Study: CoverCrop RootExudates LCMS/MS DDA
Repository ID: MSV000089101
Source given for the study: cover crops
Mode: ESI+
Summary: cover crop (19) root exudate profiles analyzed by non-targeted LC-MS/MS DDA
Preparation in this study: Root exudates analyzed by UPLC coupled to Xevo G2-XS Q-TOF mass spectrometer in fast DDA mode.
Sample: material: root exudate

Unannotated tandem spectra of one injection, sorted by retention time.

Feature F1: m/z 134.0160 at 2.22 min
132.079 : 10%; 119.070 : 20%; 118.065 : 28%; 117.056 : 18%; 116.051 : 35%; 115.067 : 5%;
115.054 : 9%; 115.036 : 5%; 113.914 : 8%; 107.091 : 21%; 107.073 : 11%; 107.052 : 19%;
106.067 : 100%; 105.042 : 5%; 104.046 : 5%; 94.067 : 14%; 93.060 : 5%; 93.054 : 9%;
92.051 : 6%; 91.058 : 8%; 89.041 : 6%; 79.061 : 15%; 79.054 : 33%; 78.034 : 5%;
77.047 : 9%; 77.041 : 16%; 77.032 : 14%; 74.029 : 5%

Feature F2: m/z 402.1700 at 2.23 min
386.218 : 11%; 325.121 : 8%; 322.127 : 12%; 228.135 : 8%; 186.124 : 8%; 180.085 : 7%;
175.122 : 8%; 168.101 : 7%; 164.089 : 9%; 164.082 : 7%; 161.106 : 9%; 160.076 : 8%;
156.077 : 10%; 146.058 : 9%; 145.050 : 100%; 144.086 : 8%; 143.122 : 9%; 130.056 : 9%;
127.050 : 9%; 127.039 : 58%; 115.039 : 10%; 110.069 : 9%; 109.034 : 7%; 109.029 : 14%;
97.029 : 16%; 85.033 : 11%; 85.027 : 64%; 81.033 : 13%

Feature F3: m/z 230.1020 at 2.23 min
212.135 : 17%; 195.105 : 15%; 184.084 : 14%; 171.095 : 19%; 170.064 : 13%; 157.084 : 17%;
154.085 : 13%; 153.096 : 17%; 149.096 : 13%; 142.993 : 13%; 136.081 : 29%; 136.061 : 21%;
135.076 : 13%; 125.000 : 14%; 124.115 : 16%; 123.081 : 100%; 111.108 : 21%; 111.084 : 15%;
110.100 : 33%; 110.095 : 94%; 109.105 : 13%; 108.083 : 18%; 107.090 : 15%; 107.084 : 16%;
95.077 : 13%; 95.069 : 17%; 91.055 : 19%; 79.056 : 14%

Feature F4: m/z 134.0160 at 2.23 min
132.088 : 11%; 132.083 : 14%; 131.073 : 7%; 129.056 : 5%; 121.089 : 5%; 119.073 : 13%;
118.067 : 21%; 117.059 : 11%; 117.054 : 16%; 116.053 : 26%; 107.076 : 13%; 107.051 : 52%;
106.072 : 45%; 106.066 : 100%; 105.034 : 4%; 104.050 : 5%; 95.043 : 9%; 93.059 : 9%;
92.047 : 12%; 91.056 : 17%; 91.050 : 6%; 89.048 : 14%; 89.039 : 23%; 80.058 : 5%;
80.049 : 6%; 79.060 : 15%; 79.053 : 17%; 77.039 : 47%

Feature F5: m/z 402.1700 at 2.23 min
341.219 : 13%; 330.154 : 17%; 306.672 : 15%; 299.085 : 12%; 257.057 : 15%; 241.131 : 14%;
240.132 : 20%; 222.163 : 18%; 213.044 : 13%; 212.980 : 22%; 188.104 : 13%; 163.063 : 47%;
159.080 : 13%; 156.080 : 24%; 145.054 : 80%; 145.045 : 70%; 130.050 : 14%; 129.100 : 13%;
127.051 : 15%; 127.041 : 100%; 115.081 : 13%; 115.045 : 20%; 109.024 : 13%; 97.029 : 18%;
87.045 : 14%; 85.037 : 13%; 85.029 : 70%; 56.054 : 17%

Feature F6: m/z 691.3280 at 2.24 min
674.338 : 25%; 674.316 : 5%; 673.332 : 73%; 629.244 : 4%; 578.167 : 5%; 555.310 : 7%;
555.293 : 20%; 554.314 : 8%; 554.281 : 100%; 542.282 : 6%; 508.779 : 3%; 503.774 : 3%;
458.259 : 3%; 458.239 : 3%; 457.465 : 2%; 457.247 : 7%; 457.227 : 28%; 423.244 : 4%;
344.182 : 3%; 330.191 : 4%; 330.155 : 17%; 326.173 : 6%; 314.210 : 3%; 304.170 : 3%;
243.132 : 3%; 235.127 : 8%; 230.127 : 3%; 132.071 : 2%

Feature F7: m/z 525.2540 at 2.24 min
465.244 : 14%; 465.226 : 19%; 462.192 : 8%; 448.188 : 8%; 446.202 : 18%; 408.227 : 9%;
380.231 : 31%; 379.220 : 100%; 378.165 : 10%; 365.051 : 14%; 364.121 : 9%; 363.109 : 14%;
325.167 : 9%; 320.184 : 14%; 320.084 : 9%; 319.156 : 11%; 302.139 : 13%; 277.140 : 14%;
267.088 : 9%; 266.041 : 11%; 244.021 : 12%; 225.072 : 10%; 175.122 : 15%; 174.058 : 12%;
158.085 : 15%; 157.113 : 16%; 157.105 : 10%; 115.093 : 8%

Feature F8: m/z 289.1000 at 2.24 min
252.999 : 6%; 245.135 : 10%; 244.093 : 17%; 229.100 : 13%; 226.124 : 9%; 189.134 : 7%;
187.096 : 10%; 186.098 : 23%; 175.092 : 9%; 160.083 : 8%; 158.087 : 6%; 156.085 : 30%;
152.090 : 8%; 145.083 : 8%; 144.082 : 100%; 142.085 : 9%; 138.105 : 7%; 132.104 : 6%;
132.045 : 6%; 130.050 : 17%; 127.040 : 40%; 127.030 : 6%; 125.063 : 13%; 122.037 : 7%;
121.096 : 11%; 111.045 : 7%; 84.047 : 7%; 69.074 : 7%

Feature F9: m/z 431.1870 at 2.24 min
334.189 : 8%; 326.107 : 10%; 274.093 : 12%; 258.108 : 8%; 251.196 : 10%; 251.187 : 9%;
251.089 : 7%; 208.065 : 8%; 203.103 : 11%; 200.140 : 6%; 196.059 : 6%; 195.081 : 7%;
184.076 : 13%; 183.125 : 13%; 183.067 : 100%; 175.117 : 12%; 172.088 : 6%; 161.093 : 7%;
159.114 : 6%; 153.057 : 8%; 152.069 : 6%; 148.067 : 7%; 140.049 : 11%; 130.050 : 25%;
123.043 : 13%; 88.044 : 9%; 88.037 : 8%; 84.089 : 8%

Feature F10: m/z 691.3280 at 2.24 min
674.335 : 47%; 674.176 : 5%; 673.331 : 78%; 613.051 : 5%; 555.316 : 3%; 555.286 : 21%;
554.283 : 100%; 530.158 : 3%; 509.763 : 3%; 489.208 : 3%; 484.238 : 2%; 458.246 : 5%;
458.231 : 7%; 457.229 : 50%; 443.150 : 3%; 411.084 : 3%; 372.112 : 3%; 341.173 : 3%;
337.181 : 2%; 330.167 : 6%; 330.152 : 13%; 300.189 : 3%; 245.124 : 2%; 242.081 : 3%;
235.121 : 7%; 172.048 : 3%; 162.107 : 2%; 86.064 : 3%

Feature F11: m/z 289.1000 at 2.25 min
229.107 : 4%; 203.146 : 4%; 173.130 : 5%; 169.093 : 6%; 165.107 : 4%; 160.069 : 4%;
157.084 : 5%; 156.083 : 27%; 147.109 : 4%; 144.092 : 16%; 144.081 : 100%; 140.053 : 4%;
131.083 : 4%; 129.099 : 6%; 127.100 : 8%; 127.039 : 37%; 123.102 : 3%; 122.097 : 5%;
118.090 : 3%; 116.029 : 4%; 116.015 : 5%; 113.073 : 5%; 113.051 : 5%; 111.044 : 6%;
97.032 : 6%; 86.108 : 5%; 77.037 : 6%; 74.064 : 4%

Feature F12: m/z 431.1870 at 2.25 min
386.121 : 7%; 344.173 : 9%; 286.080 : 7%; 251.186 : 35%; 251.087 : 9%; 209.013 : 12%;
203.110 : 12%; 203.102 : 6%; 191.076 : 8%; 184.072 : 6%; 183.074 : 38%; 183.063 : 100%;
175.121 : 8%; 172.117 : 7%; 170.087 : 7%; 169.100 : 7%; 157.065 : 8%; 156.066 : 6%;
155.075 : 7%; 155.045 : 7%; 140.050 : 10%; 130.055 : 11%; 126.960 : 9%; 123.051 : 18%;
123.043 : 32%; 102.058 : 7%; 86.096 : 8%; 70.070 : 7%

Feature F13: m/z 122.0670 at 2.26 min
120.082 : 32%; 108.060 : 3%; 107.072 : 57%; 106.065 : 100%; 94.068 : 5%; 92.051 : 5%;
91.050 : 3%; 81.070 : 12%; 80.063 : 5%; 79.059 : 32%; 79.054 : 68%; 78.041 : 3%;
77.040 : 68%; 65.038 : 2%

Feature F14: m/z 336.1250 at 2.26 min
302.109 : 4%; 183.084 : 3%; 182.094 : 6%; 182.078 : 4%; 181.086 : 100%; 181.059 : 4%;
172.036 : 7%; 166.067 : 5%; 164.072 : 3%; 156.085 : 19%; 156.072 : 8%; 154.073 : 5%;
149.063 : 6%; 148.064 : 4%; 148.050 : 3%; 127.033 : 5%; 126.051 : 3%; 122.094 : 4%;
121.068 : 7%; 121.062 : 6%; 120.085 : 4%; 112.085 : 4%; 110.079 : 27%; 110.070 : 43%;
103.056 : 5%; 91.054 : 7%; 77.041 : 4%; 70.066 : 4%

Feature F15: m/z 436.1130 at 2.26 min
393.124 : 16%; 361.106 : 34%; 354.419 : 19%; 344.167 : 14%; 311.239 : 13%; 297.256 : 21%;
290.088 : 18%; 289.089 : 33%; 272.079 : 19%; 271.074 : 57%; 243.082 : 32%; 242.116 : 16%;
238.081 : 13%; 233.060 : 43%; 229.104 : 14%; 186.065 : 24%; 186.052 : 28%; 179.051 : 100%;
166.069 : 13%; 162.036 : 21%; 162.019 : 48%; 144.010 : 14%; 143.122 : 14%; 142.068 : 13%;
125.043 : 29%; 111.043 : 49%; 110.079 : 18%; 110.040 : 21%

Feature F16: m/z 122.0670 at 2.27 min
120.090 : 6%; 120.081 : 33%; 108.078 : 9%; 107.073 : 91%; 106.065 : 98%; 95.083 : 2%;
94.071 : 4%; 93.059 : 6%; 92.055 : 3%; 81.071 : 4%; 80.063 : 6%; 80.056 : 3%;
80.047 : 3%; 79.054 : 100%; 78.040 : 5%; 77.039 : 57%; 65.038 : 3%

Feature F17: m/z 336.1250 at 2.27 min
319.132 : 14%; 230.095 : 16%; 213.058 : 8%; 191.039 : 8%; 185.031 : 11%; 181.089 : 100%;
177.116 : 7%; 173.103 : 13%; 163.038 : 17%; 158.093 : 7%; 157.082 : 11%; 156.080 : 60%;
153.065 : 8%; 149.068 : 12%; 149.060 : 11%; 139.034 : 7%; 130.050 : 7%; 121.065 : 16%;
120.057 : 11%; 115.089 : 8%; 112.085 : 12%; 110.080 : 31%; 110.070 : 40%; 99.082 : 12%;
97.030 : 8%; 91.054 : 9%; 84.045 : 7%; 70.066 : 14%

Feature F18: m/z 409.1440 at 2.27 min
392.151 : 17%; 300.138 : 19%; 263.099 : 32%; 247.075 : 22%; 246.090 : 34%; 246.079 : 80%;
245.097 : 22%; 245.086 : 19%; 241.107 : 33%; 221.092 : 100%; 217.103 : 29%; 200.072 : 68%;
175.119 : 43%; 175.102 : 25%; 175.088 : 29%; 175.081 : 25%; 166.097 : 25%; 166.086 : 18%;
158.095 : 19%; 156.102 : 18%; 150.087 : 20%; 135.076 : 20%; 130.051 : 23%; 129.072 : 22%;
120.084 : 84%; 110.080 : 39%; 105.024 : 19%; 87.056 : 38%

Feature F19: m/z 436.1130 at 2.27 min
428.222 : 17%; 374.165 : 11%; 289.089 : 100%; 285.127 : 12%; 280.177 : 12%; 272.135 : 12%;
272.107 : 11%; 272.087 : 11%; 271.066 : 18%; 262.071 : 11%; 259.134 : 12%; 255.130 : 11%;
243.080 : 51%; 233.069 : 13%; 233.059 : 26%; 214.069 : 14%; 202.128 : 14%; 186.062 : 23%;
186.055 : 12%; 179.055 : 37%; 179.045 : 22%; 178.083 : 12%; 162.026 : 42%; 143.054 : 11%;
138.098 : 17%; 130.049 : 19%; 125.043 : 18%; 111.047 : 54%

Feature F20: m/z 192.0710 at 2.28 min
174.095 : 4%; 147.101 : 8%; 146.096 : 100%; 145.092 : 4%; 132.082 : 5%; 131.074 : 26%;
130.071 : 2%; 130.062 : 2%; 121.089 : 6%

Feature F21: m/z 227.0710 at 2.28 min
187.071 : 6%; 182.072 : 8%; 181.098 : 19%; 163.140 : 7%; 157.085 : 7%; 149.118 : 6%;
148.115 : 14%; 137.038 : 7%; 136.078 : 9%; 134.102 : 13%; 134.096 : 9%; 126.998 : 7%;
125.075 : 7%; 124.073 : 9%; 123.093 : 7%; 121.096 : 8%; 120.083 : 14%; 117.073 : 26%;
116.071 : 67%; 110.099 : 7%; 109.083 : 15%; 109.075 : 25%; 85.049 : 6%; 84.050 : 66%;
84.044 : 73%; 79.058 : 6%; 70.070 : 25%; 70.064 : 100%

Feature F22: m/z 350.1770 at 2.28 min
333.177 : 7%; 276.121 : 10%; 262.104 : 7%; 214.091 : 3%; 199.077 : 4%; 194.127 : 4%;
193.101 : 4%; 187.047 : 11%; 187.039 : 11%; 187.026 : 4%; 171.055 : 4%; 161.084 : 5%;
160.105 : 6%; 160.052 : 9%; 160.047 : 5%; 159.044 : 100%; 151.120 : 3%; 146.172 : 4%;
146.165 : 8%; 131.052 : 4%; 129.139 : 24%; 129.100 : 5%; 129.057 : 3%; 110.067 : 3%;
109.031 : 3%; 103.053 : 4%; 97.066 : 4%; 72.080 : 4%

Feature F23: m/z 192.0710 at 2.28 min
174.098 : 3%; 174.090 : 4%; 149.023 : 2%; 148.119 : 3%; 148.111 : 4%; 147.101 : 12%;
146.096 : 100%; 145.092 : 3%; 145.085 : 3%; 132.082 : 8%; 131.073 : 27%; 130.065 : 6%;
122.096 : 3%; 121.087 : 4%; 120.080 : 3%

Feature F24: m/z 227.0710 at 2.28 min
186.095 : 6%; 181.137 : 4%; 181.096 : 12%; 167.910 : 6%; 149.111 : 5%; 148.109 : 14%;
143.067 : 4%; 137.082 : 5%; 134.100 : 12%; 127.993 : 3%; 127.004 : 12%; 123.081 : 4%;
122.094 : 6%; 117.071 : 7%; 116.071 : 86%; 110.098 : 3%; 109.078 : 21%; 97.071 : 4%;
95.061 : 5%; 94.065 : 5%; 85.071 : 4%; 85.053 : 5%; 84.085 : 3%; 84.045 : 100%;
84.021 : 4%; 71.076 : 4%; 70.072 : 24%; 70.067 : 83%

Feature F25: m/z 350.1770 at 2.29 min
346.085 : 12%; 334.190 : 17%; 306.205 : 16%; 304.169 : 14%; 292.135 : 13%; 289.129 : 13%;
267.136 : 20%; 265.121 : 9%; 262.110 : 15%; 257.134 : 11%; 231.068 : 9%; 205.044 : 12%;
187.074 : 13%; 187.047 : 17%; 187.037 : 23%; 176.081 : 22%; 174.080 : 11%; 160.055 : 13%;
160.047 : 25%; 159.055 : 26%; 159.049 : 100%; 159.041 : 78%; 131.070 : 11%; 131.054 : 24%;
127.046 : 16%; 120.080 : 29%; 111.052 : 15%; 84.051 : 10%

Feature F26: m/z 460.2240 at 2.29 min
400.132 : 30%; 359.210 : 33%; 347.161 : 46%; 345.247 : 51%; 345.225 : 100%; 328.194 : 45%;
292.121 : 64%; 274.155 : 33%; 272.148 : 33%; 272.134 : 62%; 255.111 : 75%; 242.102 : 30%;
237.131 : 38%; 218.035 : 30%; 215.114 : 43%; 213.133 : 31%; 213.087 : 52%; 213.059 : 45%;
212.100 : 33%; 210.068 : 35%; 183.136 : 36%; 175.103 : 31%; 173.138 : 35%; 158.109 : 52%;
158.099 : 31%; 130.051 : 41%; 129.107 : 67%; 110.057 : 31%

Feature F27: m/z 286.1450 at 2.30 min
241.082 : 8%; 240.119 : 8%; 240.076 : 100%; 240.055 : 12%; 223.069 : 10%; 222.068 : 64%;
215.137 : 8%; 213.067 : 10%; 185.073 : 13%; 173.085 : 8%; 164.116 : 14%; 157.109 : 11%;
147.051 : 7%; 145.080 : 10%; 134.100 : 9%; 128.068 : 8%; 122.101 : 8%; 116.074 : 11%;
116.070 : 25%; 110.076 : 8%; 95.087 : 17%; 95.057 : 11%; 84.049 : 17%; 83.061 : 9%;
72.085 : 8%; 71.048 : 12%; 70.066 : 38%; 60.077 : 11%

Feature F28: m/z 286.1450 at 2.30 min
242.122 : 8%; 241.080 : 20%; 240.078 : 100%; 240.050 : 9%; 222.076 : 11%; 222.062 : 36%;
215.137 : 9%; 215.088 : 11%; 213.080 : 7%; 212.058 : 7%; 199.089 : 8%; 194.098 : 11%;
185.094 : 8%; 159.099 : 7%; 156.055 : 10%; 143.117 : 11%; 141.091 : 7%; 125.069 : 9%;
123.080 : 8%; 122.097 : 15%; 116.072 : 20%; 112.090 : 21%; 106.033 : 8%; 84.081 : 10%;
72.082 : 19%; 71.076 : 12%; 70.070 : 14%; 70.065 : 35%

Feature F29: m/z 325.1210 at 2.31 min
280.165 : 12%; 279.070 : 14%; 265.119 : 17%; 255.095 : 18%; 238.030 : 21%; 222.113 : 96%;
220.100 : 33%; 206.090 : 31%; 194.122 : 15%; 192.055 : 12%; 180.077 : 19%; 180.066 : 81%;
178.048 : 13%; 168.063 : 28%; 164.070 : 43%; 162.091 : 23%; 157.057 : 14%; 152.071 : 25%;
146.095 : 14%; 144.096 : 12%; 134.055 : 25%; 127.074 : 13%; 126.099 : 13%; 122.095 : 23%;
112.088 : 27%; 100.110 : 16%; 83.092 : 13%; 70.066 : 100%

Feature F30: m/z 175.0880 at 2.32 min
161.082 : 16%; 160.040 : 8%; 157.068 : 8%; 148.108 : 17%; 145.082 : 13%; 142.064 : 7%;
134.104 : 16%; 133.089 : 18%; 133.057 : 23%; 133.049 : 8%; 131.068 : 37%; 131.036 : 11%;
130.063 : 12%; 128.054 : 11%; 122.058 : 8%; 119.072 : 8%; 105.076 : 8%; 103.044 : 9%;
96.081 : 7%; 92.954 : 7%; 92.063 : 17%; 92.047 : 10%; 91.060 : 20%; 91.050 : 10%;
88.025 : 9%; 77.040 : 12%; 70.067 : 100%; 70.062 : 30%

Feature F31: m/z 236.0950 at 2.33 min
200.114 : 27%; 190.121 : 41%; 177.030 : 13%; 176.104 : 17%; 176.072 : 10%; 175.111 : 20%;
175.098 : 100%; 174.104 : 10%; 174.087 : 26%; 166.078 : 21%; 161.119 : 10%; 161.083 : 40%;
158.096 : 12%; 150.095 : 18%; 147.111 : 10%; 146.105 : 11%; 135.107 : 10%; 134.104 : 12%;
134.091 : 20%; 132.082 : 9%; 129.056 : 19%; 127.072 : 17%; 121.093 : 15%; 120.082 : 61%;
107.078 : 14%; 106.070 : 12%; 91.056 : 12%; 80.054 : 14%

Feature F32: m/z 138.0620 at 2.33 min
136.076 : 61%; 123.070 : 25%; 123.063 : 12%; 122.061 : 26%; 122.055 : 8%; 120.085 : 10%;
110.101 : 20%; 110.095 : 34%; 109.093 : 18%; 109.086 : 14%; 109.080 : 5%; 108.081 : 100%;
97.067 : 5%; 96.079 : 8%; 95.073 : 67%; 94.065 : 99%; 93.069 : 20%; 93.058 : 9%;
91.058 : 6%; 91.052 : 5%; 82.065 : 6%; 80.049 : 6%; 79.055 : 10%; 77.040 : 46%;
69.074 : 6%; 67.057 : 13%

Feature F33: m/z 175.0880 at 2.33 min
161.087 : 18%; 159.088 : 8%; 158.103 : 10%; 158.059 : 8%; 157.072 : 8%; 148.123 : 11%;
148.107 : 14%; 148.080 : 12%; 147.085 : 11%; 146.091 : 8%; 144.074 : 7%; 142.066 : 11%;
132.085 : 11%; 132.079 : 12%; 130.069 : 18%; 121.085 : 10%; 120.077 : 11%; 119.065 : 39%;
118.067 : 13%; 116.062 : 11%; 116.051 : 7%; 97.078 : 7%; 95.056 : 7%; 91.060 : 9%;
91.055 : 12%; 91.049 : 8%; 77.038 : 7%; 70.066 : 100%

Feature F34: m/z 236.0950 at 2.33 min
218.128 : 10%; 218.085 : 8%; 190.117 : 12%; 178.085 : 10%; 176.108 : 36%; 175.099 : 100%;
164.109 : 11%; 163.042 : 10%; 161.089 : 16%; 160.100 : 8%; 158.095 : 8%; 158.079 : 8%;
155.115 : 9%; 154.066 : 8%; 148.115 : 9%; 147.098 : 12%; 145.079 : 7%; 135.104 : 15%;
135.030 : 17%; 129.112 : 9%; 121.088 : 11%; 120.081 : 35%; 110.097 : 7%; 109.078 : 11%;
108.080 : 27%; 103.053 : 19%; 84.043 : 7%; 70.059 : 7%

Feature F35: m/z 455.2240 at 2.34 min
438.221 : 6%; 411.169 : 6%; 394.069 : 9%; 371.091 : 6%; 343.160 : 7%; 342.169 : 39%;
304.098 : 9%; 290.049 : 5%; 268.142 : 7%; 246.112 : 9%; 245.114 : 100%; 221.990 : 4%;
211.153 : 4%; 211.142 : 11%; 211.110 : 14%; 205.090 : 5%; 183.149 : 59%; 175.126 : 5%;
156.074 : 12%; 155.163 : 6%; 146.059 : 7%; 144.098 : 13%; 133.064 : 4%; 132.065 : 9%;
129.059 : 9%; 126.057 : 6%; 114.103 : 4%; 70.065 : 29%

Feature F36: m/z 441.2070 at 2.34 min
425.211 : 37%; 424.262 : 16%; 424.218 : 74%; 424.202 : 100%; 397.123 : 16%; 383.121 : 20%;
378.120 : 22%; 357.141 : 29%; 344.188 : 77%; 344.175 : 36%; 321.087 : 17%; 316.148 : 23%;
296.211 : 18%; 280.174 : 13%; 266.081 : 21%; 263.059 : 16%; 238.090 : 17%; 231.134 : 41%;
221.081 : 43%; 214.089 : 13%; 175.126 : 15%; 174.133 : 15%; 142.050 : 15%; 116.069 : 13%;
111.046 : 15%; 97.079 : 15%; 91.056 : 13%; 70.065 : 22%

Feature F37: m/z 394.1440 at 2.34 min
378.134 : 20%; 377.223 : 16%; 318.093 : 20%; 314.104 : 15%; 313.034 : 14%; 297.165 : 14%;
287.162 : 13%; 265.075 : 31%; 244.160 : 16%; 220.057 : 14%; 219.061 : 12%; 197.109 : 14%;
194.102 : 20%; 192.064 : 40%; 182.049 : 17%; 181.060 : 17%; 175.118 : 100%; 172.116 : 12%;
168.087 : 20%; 158.095 : 57%; 157.110 : 16%; 149.022 : 62%; 149.015 : 17%; 136.087 : 12%;
120.084 : 51%; 116.069 : 36%; 112.090 : 39%; 70.066 : 30%

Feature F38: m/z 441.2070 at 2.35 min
425.212 : 29%; 424.209 : 100%; 389.181 : 10%; 370.185 : 9%; 357.154 : 12%; 357.136 : 10%;
345.189 : 9%; 344.193 : 10%; 344.180 : 15%; 280.159 : 8%; 279.133 : 12%; 277.111 : 18%;
261.108 : 9%; 237.087 : 9%; 233.136 : 10%; 231.136 : 30%; 221.087 : 9%; 221.080 : 23%;
177.063 : 9%; 175.018 : 8%; 154.098 : 9%; 129.107 : 24%; 128.071 : 8%; 116.033 : 8%;
111.097 : 8%; 91.060 : 15%; 86.069 : 9%; 84.081 : 9%

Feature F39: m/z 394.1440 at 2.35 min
330.153 : 12%; 314.117 : 19%; 311.155 : 14%; 305.165 : 19%; 290.116 : 13%; 271.188 : 12%;
265.081 : 12%; 265.071 : 15%; 244.158 : 18%; 221.063 : 18%; 202.135 : 23%; 193.071 : 12%;
192.073 : 21%; 192.064 : 50%; 184.075 : 15%; 175.121 : 100%; 159.091 : 17%; 158.097 : 20%;
149.031 : 17%; 149.023 : 37%; 136.045 : 35%; 130.051 : 17%; 129.080 : 13%; 116.072 : 31%;
114.103 : 18%; 113.025 : 14%; 86.099 : 15%; 70.066 : 20%

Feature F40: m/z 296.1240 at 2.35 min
270.084 : 25%; 248.998 : 19%; 238.149 : 16%; 235.123 : 13%; 226.035 : 14%; 219.115 : 26%;
206.114 : 25%; 206.082 : 100%; 203.004 : 14%; 202.997 : 31%; 192.108 : 27%; 184.078 : 12%;
176.992 : 14%; 173.035 : 31%; 172.034 : 32%; 170.089 : 13%; 168.070 : 16%; 167.077 : 17%;
165.068 : 15%; 161.099 : 12%; 160.079 : 22%; 147.027 : 25%; 132.087 : 14%; 127.031 : 22%;
121.087 : 12%; 120.080 : 20%; 117.056 : 14%; 115.091 : 18%

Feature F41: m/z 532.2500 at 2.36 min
515.255 : 57%; 492.271 : 44%; 486.024 : 21%; 427.166 : 25%; 420.189 : 25%; 419.191 : 100%;
402.155 : 27%; 386.164 : 28%; 354.218 : 21%; 336.115 : 33%; 334.148 : 76%; 334.085 : 27%;
332.186 : 23%; 322.131 : 37%; 322.116 : 34%; 315.147 : 26%; 297.028 : 46%; 275.022 : 25%;
243.143 : 24%; 232.098 : 20%; 230.105 : 21%; 208.059 : 39%; 188.072 : 21%; 187.073 : 23%;
175.043 : 23%; 172.136 : 19%; 126.054 : 30%; 116.072 : 23%

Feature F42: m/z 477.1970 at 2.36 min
477.191 : 17%; 316.130 : 25%; 316.112 : 18%; 280.159 : 17%; 273.220 : 17%; 247.135 : 32%;
231.105 : 23%; 219.156 : 16%; 215.144 : 21%; 215.133 : 14%; 213.089 : 100%; 213.073 : 14%;
207.063 : 17%; 203.102 : 16%; 196.084 : 14%; 195.084 : 16%; 195.075 : 18%; 194.104 : 29%;
185.094 : 40%; 179.088 : 15%; 175.118 : 30%; 168.076 : 23%; 167.081 : 24%; 153.098 : 16%;
140.074 : 30%; 140.067 : 21%; 126.056 : 17%; 86.095 : 92%

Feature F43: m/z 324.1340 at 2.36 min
314.150 : 12%; 284.104 : 13%; 283.146 : 11%; 278.185 : 21%; 265.077 : 12%; 248.110 : 34%;
248.096 : 17%; 247.122 : 12%; 241.097 : 14%; 221.134 : 18%; 219.104 : 12%; 207.102 : 22%;
204.109 : 25%; 181.083 : 11%; 164.068 : 13%; 164.005 : 14%; 163.041 : 13%; 162.098 : 34%;
162.054 : 17%; 160.082 : 12%; 156.075 : 12%; 146.061 : 100%; 134.060 : 11%; 120.082 : 26%;
120.052 : 13%; 113.066 : 19%; 110.075 : 36%; 99.088 : 23%

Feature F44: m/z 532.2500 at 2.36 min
532.243 : 56%; 516.256 : 34%; 515.293 : 32%; 515.245 : 33%; 469.099 : 31%; 450.108 : 27%;
445.290 : 41%; 419.195 : 100%; 402.168 : 91%; 385.128 : 44%; 371.122 : 28%; 317.119 : 38%;
315.111 : 34%; 308.095 : 49%; 307.016 : 28%; 255.112 : 29%; 245.058 : 30%; 230.121 : 27%;
226.118 : 47%; 213.134 : 30%; 207.070 : 49%; 207.061 : 29%; 175.114 : 66%; 157.142 : 26%;
147.047 : 26%; 142.066 : 57%; 130.054 : 27%; 70.066 : 26%

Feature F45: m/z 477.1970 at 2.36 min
460.221 : 21%; 394.198 : 18%; 316.115 : 17%; 310.139 : 18%; 298.176 : 15%; 290.041 : 12%;
283.140 : 14%; 266.088 : 12%; 247.134 : 89%; 245.142 : 14%; 245.087 : 20%; 233.107 : 12%;
231.122 : 12%; 231.104 : 34%; 213.088 : 100%; 203.104 : 44%; 203.051 : 53%; 195.082 : 15%;
194.104 : 21%; 188.156 : 18%; 187.145 : 55%; 185.091 : 17%; 183.115 : 19%; 160.076 : 14%;
140.072 : 26%; 126.050 : 15%; 110.071 : 17%; 86.096 : 74%

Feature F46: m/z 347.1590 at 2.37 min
302.135 : 25%; 266.107 : 27%; 219.139 : 21%; 201.125 : 60%; 201.118 : 26%; 197.131 : 29%;
189.100 : 23%; 186.115 : 50%; 184.094 : 20%; 174.060 : 16%; 164.027 : 17%; 154.048 : 24%;
147.088 : 18%; 145.083 : 18%; 144.113 : 25%; 144.102 : 50%; 144.064 : 24%; 141.111 : 26%;
130.064 : 17%; 129.108 : 23%; 129.074 : 34%; 129.066 : 37%; 115.056 : 18%; 102.058 : 24%;
86.097 : 25%; 85.029 : 25%; 84.082 : 100%; 65.041 : 16%

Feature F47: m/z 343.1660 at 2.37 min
343.165 : 7%; 297.192 : 9%; 281.147 : 9%; 243.109 : 19%; 240.126 : 6%; 231.098 : 13%;
230.115 : 9%; 217.129 : 6%; 213.094 : 9%; 201.125 : 6%; 200.149 : 6%; 196.063 : 7%;
182.052 : 100%; 175.122 : 8%; 169.081 : 6%; 168.076 : 7%; 155.098 : 6%; 132.015 : 12%;
130.090 : 6%; 130.057 : 6%; 124.084 : 6%; 116.077 : 9%; 116.067 : 10%; 114.096 : 11%;
112.088 : 6%; 86.097 : 13%; 72.086 : 7%; 70.064 : 9%

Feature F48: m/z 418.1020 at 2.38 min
373.192 : 12%; 359.240 : 13%; 343.098 : 20%; 308.090 : 13%; 254.077 : 13%; 245.056 : 15%;
233.063 : 13%; 233.055 : 25%; 215.100 : 24%; 215.055 : 12%; 187.157 : 15%; 187.115 : 31%;
187.107 : 32%; 187.042 : 11%; 185.168 : 12%; 179.059 : 45%; 179.046 : 47%; 175.127 : 11%;
162.032 : 20%; 162.022 : 100%; 142.036 : 23%; 130.053 : 13%; 120.085 : 15%; 111.047 : 68%;
111.037 : 12%; 86.098 : 16%; 72.083 : 19%; 72.079 : 15%

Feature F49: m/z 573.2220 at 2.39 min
556.232 : 4%; 480.054 : 4%; 476.056 : 3%; 465.233 : 3%; 439.240 : 3%; 412.206 : 5%;
412.189 : 14%; 411.189 : 100%; 407.179 : 6%; 374.122 : 6%; 368.196 : 3%; 357.057 : 3%;
344.186 : 5%; 340.010 : 3%; 326.083 : 4%; 296.160 : 6%; 288.031 : 5%; 282.128 : 4%;
272.135 : 3%; 260.151 : 4%; 222.105 : 5%; 195.074 : 5%; 175.118 : 54%; 171.068 : 3%;
159.073 : 5%; 141.049 : 4%; 130.101 : 6%; 74.061 : 4%

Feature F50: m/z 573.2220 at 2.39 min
573.228 : 9%; 563.258 : 6%; 556.687 : 15%; 495.236 : 9%; 485.775 : 6%; 448.168 : 7%;
412.190 : 13%; 412.175 : 6%; 411.190 : 100%; 409.177 : 19%; 345.191 : 7%; 328.164 : 7%;
296.996 : 5%; 268.130 : 5%; 258.104 : 5%; 245.090 : 5%; 233.035 : 7%; 231.113 : 9%;
207.067 : 8%; 197.072 : 6%; 176.122 : 9%; 175.124 : 17%; 175.115 : 20%; 158.093 : 6%;
146.104 : 5%; 133.065 : 9%; 116.072 : 14%; 114.062 : 9%

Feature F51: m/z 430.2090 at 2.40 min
400.187 : 13%; 314.177 : 19%; 314.157 : 12%; 300.122 : 12%; 250.181 : 100%; 249.100 : 36%;
245.141 : 16%; 235.096 : 14%; 226.075 : 17%; 213.085 : 13%; 210.093 : 14%; 208.090 : 12%;
183.064 : 78%; 177.101 : 14%; 175.117 : 17%; 173.093 : 20%; 158.096 : 21%; 148.121 : 12%;
142.121 : 12%; 133.108 : 13%; 130.089 : 17%; 130.052 : 29%; 129.103 : 23%; 126.054 : 12%;
123.051 : 24%; 115.093 : 12%; 86.100 : 14%; 86.094 : 33%
